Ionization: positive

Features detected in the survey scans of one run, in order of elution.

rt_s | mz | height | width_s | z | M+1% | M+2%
459 | 280.098 | 3.5e3 | 3 | - | - | -
459 | 633.519 | 3.0e3 | 3 | 1 | 42 | -
459 | 655.498 | 2.2e3 | 5 | 1 | 45 | -
459 | 389.174 | 2.0e3 | 2 | - | - | -
460 | 369.209 | 4.7e3 | 2 | - | - | -
460 | 437.195 | 4.4e3 | 39 | 1 | 25 | -
460 | 384.311 | 2.8e3 | 3 | - | - | -
460 | 174.128 | 2.4e3 | 4 | - | - | -
460 | 868.540 | 2.0e3 | 3 | - | - | -
460 | 848.627 | 1.9e3 | 2 | - | - | -
460 | 217.107 | 6.0e3 | 5 | - | - | -
460 | 354.336 | 5.6e3 | 1 | - | - | -
460 | 166.104 | 3.6e3 | 4 | - | - | -
460 | 375.229 | 2.3e3 | 4 | - | - | -
460 | 274.273 | 2.0e3 | 18 | - | - | -
460 | 392.294 | 2.0e3 | 2 | - | - | -
460 | 336.326 | 3.5e3 | 5 | 1 | 27 | -
460 | 375.225 | 2.2e3 | 3 | - | - | -
460 | 248.055 | 2.1e3 | 7 | - | - | -
461 | 343.286 | 1.1e4 | 16 | - | - | -
461 | 601.519 | 2.5e3 | 51 | - | - | -
461 | 400.765 | 2.3e3 | 58 | - | - | -
461 | 387.182 | 6.9e3 | 5 | - | - | -
461 | 182.962 | 5.3e3 | 78 | - | - | -
461 | 383.278 | 4.4e3 | 59 | - | - | -
461 | 577.520 | 3.4e3 | 69 | - | - | -
461 | 575.502 | 2.3e3 | 70 | - | - | -
461 | 728.583 | 2.1e3 | 11 | - | - | -
461 | 866.534 | 2.0e3 | 2 | - | - | -
462 | 319.196 | 1.5e4 | 3 | 1 | 15 | -
462 | 413.267 | 8.2e3 | 18 | - | - | -
462 | 281.247 | 6.7e3 | 3 | - | - | -
462 | 360.221 | 4.2e3 | 2 | - | - | -
462 | 341.161 | 2.9e3 | 3 | - | - | -
462 | 719.581 | 2.6e3 | 30 | - | - | -
462 | 506.496 | 2.6e3 | 8 | 1 | 48 | -
462 | 795.601 | 2.2e3 | 5 | - | - | -
462 | 335.163 | 2.0e3 | 3 | - | - | -
462 | 334.165 | 1.9e3 | 3 | - | - | -
462 | 245.227 | 1.6e4 | 3 | - | - | -
462 | 744.584 | 7.9e3 | 14 | 1 | 46 | -
462 | 768.568 | 7.9e3 | 5 | - | - | -
462 | 325.212 | 5.8e3 | 3 | - | - | -
462 | 603.533 | 5.2e3 | 19 | 1 | 40 | -
462 | 344.244 | 4.3e3 | 2 | - | - | -
462 | 816.590 | 3.4e3 | 26 | - | - | -
462 | 831.562 | 3.1e3 | 10 | - | - | -
462 | 639.388 | 3.0e3 | 2 | - | - | -
462 | 791.548 | 2.0e3 | 9 | - | - | -
462 | 818.594 | 1.9e3 | 7 | - | - | -
462 | 706.588 | 3.2e3 | 27 | - | - | -
462 | 628.539 | 2.0e3 | 2 | - | - | -
462 | 802.537 | 5.1e3 | 15 | - | - | -
463 | 765.524 | 1.5e4 | 47 | - | - | -
463 | 836.611 | 2.1e3 | 8 | - | - | -
463 | 457.349 | 2.4e3 | 5 | 1 | 44 | -
463 | 414.272 | 2.1e3 | 16 | - | - | -
463 | 460.269 | 3.1e3 | 30 | - | - | -
463 | 770.602 | 2.7e3 | 1 | 1 | 51 | -
463 | 866.523 | 2.1e3 | 7 | - | - | -
464 | 258.130 | 2.9e3 | 15 | - | - | -
464 | 716.549 | 9.4e3 | 3 | 1 | 33 | -
464 | 546.487 | 8.5e3 | 8 | 1 | 34 | -
464 | 308.295 | 4.5e3 | 3 | 1 | 24 | -
464 | 718.576 | 3.8e3 | 52 | - | - | -
464 | 280.098 | 3.6e3 | 4 | - | - | -
464 | 721.503 | 2.4e3 | 2 | 1 | 62 | -
464 | 415.232 | 2.7e3 | 3 | - | - | -
465 | 313.273 | 1.3e4 | 3 | 1 | 18 | -
465 | 280.095 | 3.8e3 | 7 | - | - | -
465 | 399.257 | 2.5e3 | 33 | - | - | -
465 | 271.154 | 1.9e3 | 2 | - | - | -
465 | 677.479 | 2.5e3 | 3 | - | - | -
465 | 678.490 | 2.2e3 | 2 | - | - | -
465 | 230.141 | 2.1e3 | 6 | - | - | -
466 | 672.524 | 1.1e4 | 3 | 1 | 36 | -
466 | 284.910 | 3.6e3 | 48 | - | - | -
467 | 229.142 | 5.4e3 | 14 | - | - | -
467 | 628.499 | 1.5e4 | 2 | 1 | 30 | 7
467 | 633.455 | 3.1e3 | 3 | 1 | 49 | -
468 | 510.355 | 4.5e3 | 3 | 1 | 25 | -
468 | 361.235 | 1.3e4 | 45 | 1 | 23 | -
468 | 210.127 | 3.8e3 | 3 | - | - | -
468 | 124.962 | 2.2e3 | 9 | - | - | -
468 | 243.883 | 1.9e3 | 6 | - | - | -
468 | 189.114 | 3.1e3 | 144 | - | - | -
468 | 125.084 | 9.7e3 | 12 | - | - | -
468 | 552.405 | 5.5e3 | 3 | - | - | -
468 | 104.107 | 3.1e3 | 23 | - | - | -
469 | 516.389 | 4.9e3 | 15 | - | - | -
469 | 589.427 | 4.1e3 | 3 | 1 | 44 | -
469 | 574.384 | 2.9e3 | 3 | 1 | 33 | -
469 | 230.144 | 2.2e3 | 3 | - | - | -
469 | 337.105 | 3.3e3 | 31 | - | - | -
469 | 908.504 | 1.9e3 | 12 | - | - | -
470 | 339.289 | 5.5e3 | 6 | 1 | 23 | -
470 | 384.311 | 3.6e3 | 6 | - | - | -
470 | 721.403 | 2.5e3 | 2 | - | - | -
470 | 357.300 | 2.3e3 | 3 | - | - | -
470 | 265.253 | 2.0e3 | 4 | - | - | -
470 | 229.139 | 5.8e3 | 7 | - | - | -
470 | 536.371 | 5.7e3 | 3 | - | - | -
470 | 545.405 | 4.7e3 | 3 | - | - | -
470 | 165.990 | 1.0e4 | 89 | - | - | -
470 | 558.355 | 2.3e3 | 3 | - | - | -
470 | 818.604 | 1.9e3 | 5 | - | - | -
471 | 217.107 | 6.4e3 | 5 | - | - | -
471 | 100.957 | 6.4e3 | 97 | - | - | -
471 | 248.059 | 3.2e3 | 10 | - | - | -
471 | 239.152 | 2.1e3 | 4 | - | - | -
471 | 479.397 | 1.9e3 | 2 | - | - | -
471 | 496.421 | 1.2e4 | 3 | 1 | 28 | -
471 | 501.376 | 8.0e3 | 3 | 1 | 35 | -
471 | 578.417 | 6.5e3 | 6 | 1 | 23 | -
471 | 280.098 | 3.9e3 | 8 | - | - | -
471 | 770.613 | 2.8e3 | 7 | - | - | -
471 | 307.264 | 1.3e4 | 2 | 1 | 18 | -
471 | 753.523 | 7.6e3 | 32 | - | - | -
472 | 99.513 | 1.2e4 | 32 | - | - | -
472 | 363.183 | 8.8e3 | 3 | 1 | 23 | 43
472 | 889.529 | 2.7e3 | 17 | - | - | -
472 | 600.400 | 2.1e3 | 3 | - | - | -
472 | 138.980 | 1.9e3 | 28 | - | - | -
472 | 457.349 | 1.1e4 | 3 | 1 | 24 | -
472 | 452.395 | 5.3e3 | 3 | 1 | 27 | -
472 | 435.368 | 4.1e3 | 3 | - | - | -
472 | 573.437 | 3.2e3 | 3 | - | - | -
472 | 92.006 | 2.3e3 | 23 | - | - | -
472 | 351.228 | 1.9e3 | 3 | - | - | -
472 | 167.986 | 3.7e3 | 61 | - | - | -
472 | 220.023 | 3.1e3 | 3 | - | - | -
472 | 538.483 | 2.4e3 | 2 | - | - | -
472 | 728.563 | 2.4e3 | 12 | - | - | -
472 | 818.597 | 1.9e3 | 4 | - | - | -
473 | 559.130 | 1.4e4 | 3 | 1 | 38 | 28
473 | 371.101 | 3.9e3 | 3 | - | - | -
473 | 355.069 | 3.7e3 | 3 | 1 | 32 | -
473 | 539.347 | 3.3e3 | 3 | - | - | -
473 | 436.394 | 2.8e3 | 3 | - | - | -
473 | 894.561 | 2.2e3 | 26 | - | - | -
473 | 413.325 | 8.2e3 | 1 | 1 | 30 | -
473 | 391.340 | 5.3e3 | 3 | - | - | -
473 | 438.508 | 3.1e3 | 2 | 1 | 33 | -
473 | 628.538 | 1.9e3 | 19 | - | - | -
473 | 143.959 | 1.1e4 | 29 | - | - | -
473 | 473.264 | 6.2e3 | 13 | 1 | 23 | -
473 | 802.520 | 3.6e3 | 20 | - | - | -
473 | 369.297 | 2.9e3 | 3 | - | - | -
473 | 723.495 | 2.4e3 | 12 | - | - | -
473 | 334.311 | 3.0e3 | 6 | - | - | -
473 | 604.442 | 2.3e3 | 9 | - | - | -
473 | 92.504 | 2.2e3 | 30 | - | - | -
473 | 270.282 | 2.2e3 | 8 | - | - | -
474 | 893.558 | 5.2e3 | 30 | - | - | -
474 | 433.270 | 4.8e3 | 14 | 1 | 27 | -
474 | 258.130 | 2.6e3 | 5 | - | - | -
474 | 283.172 | 1.9e3 | 6 | - | - | -
474 | 140.996 | 1.5e4 | 37 | - | - | -
474 | 741.533 | 8.4e3 | 39 | 1 | 72 | -
474 | 790.546 | 6.2e3 | 22 | - | - | -
474 | 282.277 | 2.5e3 | 5 | - | - | -
474 | 534.391 | 2.3e3 | 64 | - | - | -
474 | 824.552 | 5.1e3 | 34 | - | - | -
474 | 145.954 | 4.4e3 | 30 | - | - | -
474 | 384.307 | 3.2e3 | 3 | - | - | -
474 | 91.008 | 2.9e3 | 22 | - | - | -
474 | 866.529 | 2.8e3 | 18 | - | - | -
475 | 100.511 | 4.8e3 | 32 | - | - | -
475 | 190.107 | 2.4e3 | 45 | - | - | -
475 | 908.503 | 1.9e3 | 16 | - | - | -
475 | 795.603 | 2.0e3 | 10 | - | - | -
475 | 91.505 | 1.4e4 | 28 | - | - | -
475 | 728.583 | 2.2e3 | 3 | - | - | -
476 | 69.995 | 3.4e3 | 28 | - | - | -
476 | 797.518 | 2.5e3 | 20 | - | - | -
476 | 248.059 | 2.6e3 | 4 | - | - | -
476 | 889.521 | 2.8e3 | 2 | - | - | -
476 | 876.572 | 2.7e3 | 19 | - | - | -
476 | 112.018 | 2.3e3 | 32 | - | - | -
476 | 239.152 | 2.0e3 | 3 | - | - | -
477 | 733.554 | 4.0e3 | 36 | - | - | -
477 | 836.665 | 2.5e3 | 12 | - | - | -
477 | 826.487 | 2.0e3 | 21 | - | - | -
477 | 428.335 | 8.6e3 | 23 | - | - | -
477 | 472.364 | 7.2e3 | 22 | 1 | 31 | -
477 | 865.523 | 5.1e3 | 36 | - | - | -
477 | 328.320 | 2.7e3 | 3 | - | - | -
477 | 271.158 | 2.0e3 | 3 | - | - | -
477 | 731.538 | 7.2e3 | 35 | - | - | -
477 | 280.095 | 3.7e3 | 1 | - | - | -
478 | 186.981 | 8.0e3 | 32 | - | - | -
478 | 489.361 | 7.7e3 | 82 | - | - | -
478 | 604.440 | 2.9e3 | 20 | - | - | -
479 | 560.416 | 3.5e3 | 23 | - | - | -
479 | 494.360 | 1.5e4 | 4 | 1 | 26 | -
479 | 538.344 | 4.8e3 | 32 | - | - | -
479 | 622.443 | 2.6e3 | 62 | - | - | -
479 | 516.345 | 5.6e3 | 3 | - | - | -
479 | 111.021 | 5.3e3 | 31 | - | - | -
479 | 91.009 | 2.9e3 | 12 | - | - | -
